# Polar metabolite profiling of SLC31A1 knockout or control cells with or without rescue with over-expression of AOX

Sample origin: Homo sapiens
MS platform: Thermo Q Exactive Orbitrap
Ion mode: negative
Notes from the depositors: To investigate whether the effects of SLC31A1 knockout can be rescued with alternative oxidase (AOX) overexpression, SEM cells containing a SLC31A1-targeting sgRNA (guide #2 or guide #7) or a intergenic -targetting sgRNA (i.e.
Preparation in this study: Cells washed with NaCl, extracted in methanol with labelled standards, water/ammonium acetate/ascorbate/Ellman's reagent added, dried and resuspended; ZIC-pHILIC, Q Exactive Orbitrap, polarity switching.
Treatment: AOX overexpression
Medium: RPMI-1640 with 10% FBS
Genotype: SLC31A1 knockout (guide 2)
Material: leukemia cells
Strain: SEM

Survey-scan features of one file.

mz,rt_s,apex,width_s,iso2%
308.073,698,1.0e5,10,-
159.030,698,8.5e4,23,-
261.073,698,7.8e4,14,-
328.980,699,1.0e5,8,-
135.057,700,1.2e5,25,-
452.082,700,1.2e5,13,-
112.004,700,8.4e4,8,-
96.960,701,1.4e6,12,-
186.005,701,3.6e5,17,-
100.988,701,1.9e5,12,-
611.114,701,1.4e5,8,-
118.942,701,1.3e5,12,-
306.998,701,1.1e5,11,-
426.098,701,1.0e5,16,-
459.079,701,9.9e4,17,-
152.036,701,9.4e4,11,-
89.011,701,7.5e4,8,-
379.033,702,2.2e5,3,-
304.982,702,9.5e4,7,-
407.028,702,7.4e4,3,-
217.036,703,7.0e5,20,-
513.091,703,5.5e5,17,-
108.004,703,4.7e5,6,-
308.979,703,4.2e5,20,3
423.023,703,3.8e5,3,-
124.017,703,2.2e5,14,-
142.015,703,1.9e5,23,-
197.912,703,1.6e5,20,-
216.909,703,1.1e5,8,-
172.958,703,8.9e4,18,-
380.064,703,7.9e4,8,-
154.014,704,1.2e6,23,-
213.982,704,8.1e5,26,-
482.962,704,7.6e5,18,-
351.038,704,7.0e5,12,-
293.052,704,4.8e5,16,-
365.037,704,3.5e5,13,-
125.024,704,2.7e5,21,-
347.026,704,2.1e5,16,-
512.095,704,1.8e5,13,-
312.008,704,1.7e5,40,-
211.002,704,1.7e5,21,-
393.048,704,9.9e4,20,-
539.985,705,7.4e4,12,-
313.005,706,6.5e5,46,-
233.030,706,2.3e5,20,-
511.075,706,2.2e5,11,-
504.931,706,1.9e5,15,-
320.063,706,1.8e5,14,-
350.042,706,1.6e5,11,-
118.030,706,9.0e4,18,-
173.082,706,9.0e4,15,-
171.030,706,8.2e4,17,-
463.987,706,7.6e4,12,-
227.021,706,6.8e4,5,-
352.042,707,1.0e5,9,-
128.035,707,9.9e5,18,-
197.976,707,4.8e5,8,-
78.959,707,1.5e5,15,-
150.002,707,1.0e5,15,-
153.020,707,9.6e4,17,-
463.998,707,9.3e4,5,-
197.908,707,9.2e4,8,-
362.052,709,1.8e5,12,-
251.962,709,1.5e5,15,-
161.036,709,1.4e5,31,-
467.068,709,1.2e5,13,-
483.965,709,9.9e4,14,-
244.046,710,4.6e5,9,-
143.072,710,1.4e5,425,-
444.023,710,1.2e5,11,-
439.073,710,1.0e5,10,-
185.082,710,1.0e5,12,-
87.045,710,9.2e4,20,-
290.968,710,9.0e4,11,-
399.058,710,8.9e4,11,-
411.079,710,8.4e4,10,-
139.004,710,8.1e4,17,-
309.965,712,9.8e4,15,-
219.969,712,2.3e5,21,-
351.058,712,2.2e5,15,-
212.990,712,1.8e5,15,-
96.004,712,1.7e5,17,-
154.008,712,1.4e5,8,-
237.125,712,1.3e5,9,-
123.986,712,1.3e5,11,-
229.036,712,1.1e5,12,-
305.063,712,1.1e5,17,-
300.037,712,1.0e5,26,-
625.111,712,1.0e5,15,-
419.085,712,1.0e5,14,-
379.069,712,9.9e4,10,-
408.087,712,8.9e4,15,-
221.030,712,8.7e4,14,-
108.004,713,1.5e6,11,10
197.977,713,1.4e6,14,-
197.979,713,9.5e5,9,-
198.060,713,5.6e5,11,-
124.994,713,5.5e5,15,-
107.991,713,4.3e5,14,-
154.047,713,3.8e5,14,-
153.947,713,3.3e5,17,-
98.490,713,3.0e5,15,-
318.047,713,2.8e5,34,-
138.986,713,2.7e5,18,-
168.984,713,2.5e5,18,-
123.994,713,2.4e5,6,-
294.994,713,2.2e5,8,-
458.903,713,1.6e5,11,-
100.988,713,1.4e5,9,-
153.985,713,1.3e5,8,-
168.991,713,9.9e4,18,-
196.025,713,9.7e4,6,-
302.998,713,9.4e4,5,-
479.105,713,7.7e4,5,-
297.025,713,6.9e4,5,-
136.994,715,1.3e6,15,-
207.015,715,1.3e6,14,-
198.986,715,8.8e5,18,-
110.991,715,8.5e5,14,-
135.986,715,7.8e5,15,-
87.009,715,6.8e5,8,-
125.007,715,6.5e5,21,-
439.054,715,4.6e5,14,-
449.076,715,4.5e5,18,-
226.018,715,4.3e5,46,-
139.994,715,3.6e5,12,-
390.982,715,1.8e5,24,-
171.103,715,1.8e5,501,-
164.018,715,1.7e5,14,-
215.020,715,1.5e5,15,-
438.058,715,1.5e5,9,-
167.989,715,1.5e5,14,-
495.081,715,1.4e5,20,-
301.021,715,1.3e5,23,-
170.995,715,1.3e5,45,-
229.977,715,1.2e5,12,-
126.986,715,1.2e5,14,-
503.982,715,1.1e5,11,-
491.105,715,1.0e5,60,-
553.106,715,9.4e4,6,-
344.979,715,8.9e4,11,-
306.015,715,8.7e4,5,-
483.080,715,8.7e4,17,-
123.056,715,8.6e4,8,-
418.963,715,7.7e4,13,-
354.069,715,7.6e4,9,-
573.132,715,7.2e4,5,-
231.052,715,7.1e4,12,-
112.004,715,7.1e4,136,-
310.989,716,9.5e4,11,-
151.994,716,7.9e5,15,-
197.914,716,4.8e5,6,-
421.063,716,4.7e5,17,-
229.959,716,1.6e5,18,-
481.086,716,9.6e4,6,-
153.019,716,8.9e4,9,-
86.025,716,8.1e4,12,-
230.986,716,8.1e4,6,-
408.059,716,8.0e4,11,-
627.110,716,7.4e4,28,-
649.127,716,7.3e4,5,-
359.062,716,7.2e4,15,-
465.091,716,7.0e4,5,-
583.117,718,1.8e5,14,-
219.015,718,1.2e5,8,-
448.079,718,9.8e4,21,-
360.030,718,9.7e4,11,-
200.994,718,9.5e4,8,-
322.051,718,9.3e4,9,-
197.955,718,9.0e4,8,-
148.033,718,7.1e4,40,-
247.010,720,5.8e5,11,-
91.022,720,5.2e5,341,-
154.048,720,2.5e5,14,-
265.020,720,1.9e5,3,-
604.072,720,1.4e5,11,-
182.994,720,1.2e5,20,-
493.084,720,7.3e4,18,-
453.089,721,7.9e5,58,-
359.026,721,5.5e5,16,-
321.047,721,3.8e5,29,-
469.084,721,2.4e5,23,-
185.009,721,1.5e5,26,-
360.972,721,8.3e4,15,-
481.978,723,2.9e5,18,-
113.024,723,2.4e5,134,-
96.009,723,1.4e5,9,-
146.046,723,1.1e5,60,-
425.074,723,1.0e5,11,-
171.988,723,8.5e4,15,-
127.040,723,8.4e4,9,-
439.075,723,8.3e4,21,-
243.015,723,8.2e4,6,-
187.025,723,7.8e4,6,-
197.979,724,3.2e5,9,-
171.067,724,1.2e5,305,-
274.057,724,1.1e5,13,-
230.987,724,8.3e4,4,-
154.051,724,7.7e4,8,-
257.982,726,2.3e5,5,-
157.087,726,1.5e5,413,-
114.020,726,1.4e5,350,-
171.030,726,1.3e5,20,-
251.470,726,1.1e5,15,-
135.057,726,1.0e5,137,-
497.079,726,8.6e4,80,-
289.057,726,8.5e4,17,-
493.064,726,7.2e4,23,-
115.040,727,1.7e5,335,-
369.000,727,1.5e5,17,-
449.094,727,1.2e5,17,-
485.023,727,1.1e5,12,-
152.036,727,7.1e4,258,-
128.035,729,1.1e6,17,-
89.025,729,1.1e6,154,-
99.009,729,9.0e5,203,-
87.009,729,7.4e5,29,-
212.003,729,4.5e5,94,-
287.041,729,1.8e5,26,-
247.046,729,1.6e5,20,-
109.041,729,1.5e5,348,-
112.999,729,1.3e5,344,-
119.035,729,1.3e5,152,-
153.946,729,1.2e5,14,-
507.101,729,1.1e5,43,-
304.079,729,8.7e4,9,-
86.025,729,7.8e4,338,-
484.026,729,7.0e4,11,-
481.085,729,6.9e4,33,-
461.058,730,8.6e5,17,-
263.041,730,1.9e5,29,-
153.991,730,1.9e5,20,-
559.098,730,1.8e5,17,-
189.021,730,1.4e5,25,-
185.119,730,7.9e4,29,-
257.031,732,3.9e5,15,-
150.002,732,1.0e5,51,-
339.058,733,8.5e5,17,-
362.042,733,7.3e5,20,-
259.046,733,5.6e5,29,-
421.044,733,4.2e5,13,-
267.072,733,2.5e5,13,-
237.026,733,2.0e5,15,-
229.977,733,1.4e5,56,-
137.036,733,1.4e5,376,-
420.048,733,1.2e5,12,-
385.063,733,1.2e5,14,-
193.036,733,9.9e4,38,-
219.051,733,9.6e4,34,-
487.073,733,9.3e4,12,-
441.069,733,8.6e4,14,-
78.959,733,7.5e4,29,-
130.999,733,7.3e4,28,-
140.036,733,7.0e4,240,-
535.095,735,7.1e4,45,-
96.978,735,1.7e5,269,-
337.059,735,1.2e5,22,-
288.036,735,7.6e4,17,-
291.036,736,3.0e5,56,-
599.112,736,1.1e5,41,-
363.057,736,9.1e4,36,-
185.987,736,8.7e4,66,-
251.041,736,7.8e4,14,-
159.067,736,7.5e4,341,-
307.031,738,4.9e5,12,-
197.996,738,1.5e5,18,-
611.114,738,1.0e5,20,-
345.047,738,7.7e4,20,-
378.050,739,3.2e5,31,-
449.058,739,1.9e5,69,-
431.048,739,1.7e5,18,-
565.107,739,1.2e5,61,-
377.053,739,8.5e4,29,-
171.988,739,6.8e4,42,-
365.043,741,6.9e4,8,-
403.053,741,1.4e5,23,-
111.009,743,1.4e6,103,-
141.020,743,1.9e5,46,-
120.999,743,7.1e4,74,-
143.035,743,6.9e4,140,-
383.048,744,2.5e5,22,-
249.026,744,2.0e5,17,-
118.030,746,9.6e4,157,-
487.096,746,7.9e4,22,-
172.025,747,2.5e5,22,-
371.027,747,2.1e5,16,-
341.016,747,1.3e5,15,-
197.997,747,1.2e5,12,-
317.052,747,9.4e4,35,-
235.046,747,7.5e4,34,-
451.074,748,3.2e5,48,-
312.037,748,2.7e5,17,-
216.015,749,7.2e5,25,-
198.005,749,6.6e5,79,-
189.041,749,1.2e5,40,-
154.996,749,8.9e4,11,-
463.074,749,7.9e4,43,-
426.058,750,2.4e5,24,-
153.020,750,8.6e4,116,-
427.055,752,9.6e5,25,-
261.025,752,4.8e5,28,-
84.009,752,8.6e4,150,-
153.990,753,9.9e4,12,-
361.042,755,4.4e5,19,-
391.053,755,1.4e5,38,-
339.047,755,1.4e5,15,-
353.037,756,3.0e5,14,-
387.058,756,2.2e5,25,-
381.032,756,1.8e5,12,-
309.047,758,1.4e5,32,-
185.009,759,1.4e5,26,-
391.033,759,9.4e4,20,-
567.124,759,8.6e4,17,-
187.966,761,2.6e5,15,-
579.029,761,1.3e5,11,-
477.070,761,1.2e5,17,-
159.894,761,8.9e4,31,-
101.061,761,7.6e4,348,-
409.044,762,3.6e5,30,-
515.090,762,3.2e5,37,-
231.051,762,1.4e5,17,-
408.048,762,9.6e4,33,-
303.036,763,3.1e5,48,-
369.009,763,1.4e5,15,-
143.976,763,1.2e5,15,-
505.064,763,1.0e5,14,-
166.999,763,6.9e4,20,-
285.026,764,1.4e5,20,-
349.031,765,2.9e5,15,-
241.036,766,7.8e4,17,-
231.015,767,6.5e5,17,-
345.059,767,1.4e5,11,-
159.030,767,6.8e5,17,-
245.031,767,3.9e5,17,-
405.069,767,1.6e5,51,-
493.064,767,1.2e5,37,-
424.055,767,1.0e5,34,-
581.101,767,8.7e4,62,-
160.893,767,8.0e4,43,-
169.015,769,6.3e5,17,-
187.025,769,2.9e5,22,-
162.894,769,1.1e5,43,-
238.870,769,6.9e4,20,-
257.982,770,6.9e4,3,-
154.004,770,8.1e4,17,-
397.044,772,1.6e5,26,-
139.004,772,1.0e5,108,-
379.034,773,2.9e5,14,-
116.983,773,8.6e5,17,-
215.998,773,9.3e4,19,-
157.051,773,7.3e4,238,-
349.042,775,2.4e5,42,-
219.015,775,2.5e5,26,-
157.015,775,2.4e5,23,-
210.986,775,1.4e5,15,-
591.085,775,8.2e4,26,-
378.037,775,7.8e4,14,-
537.109,776,1.1e5,74,-
297.047,776,1.1e5,20,26
477.090,776,8.2e4,20,-
379.016,776,1.2e5,10,-
124.988,776,8.3e4,22,-
121.041,780,8.1e4,341,-
235.010,780,7.1e4,14,-
317.016,781,8.8e4,26,-
659.094,784,1.6e5,15,-
72.993,784,1.4e5,32,-
292.978,785,1.4e5,20,-
307.031,786,5.3e5,16,-
365.037,786,1.4e5,23,-
370.956,787,1.0e5,22,-
367.053,787,2.8e5,28,-
140.983,787,1.6e5,12,-
293.052,787,1.4e5,23,-
117.019,792,5.9e5,190,-
420.051,793,9.1e4,20,-
387.058,795,2.0e5,17,-
319.032,795,5.5e5,23,-
419.048,795,5.2e5,20,-
343.031,795,1.3e5,25,-
373.042,798,2.4e5,22,-
265.021,798,1.1e5,17,-
487.073,798,1.0e5,20,-
345.059,799,1.1e5,14,-
159.528,800,1.9e5,14,-
364.027,800,1.0e5,11,-
284.042,800,7.2e4,12,-
240.052,801,5.0e5,10,-
289.021,801,4.3e5,15,-
435.079,801,2.5e5,65,4
216.052,801,1.9e5,14,-
533.079,801,1.5e5,18,-
355.053,801,1.3e5,14,-
635.095,801,1.1e5,11,-
467.069,801,1.0e5,83,-
172.062,801,9.2e4,12,-
499.075,801,7.7e4,7,-
342.045,803,4.4e5,14,-
197.010,803,2.9e5,32,-
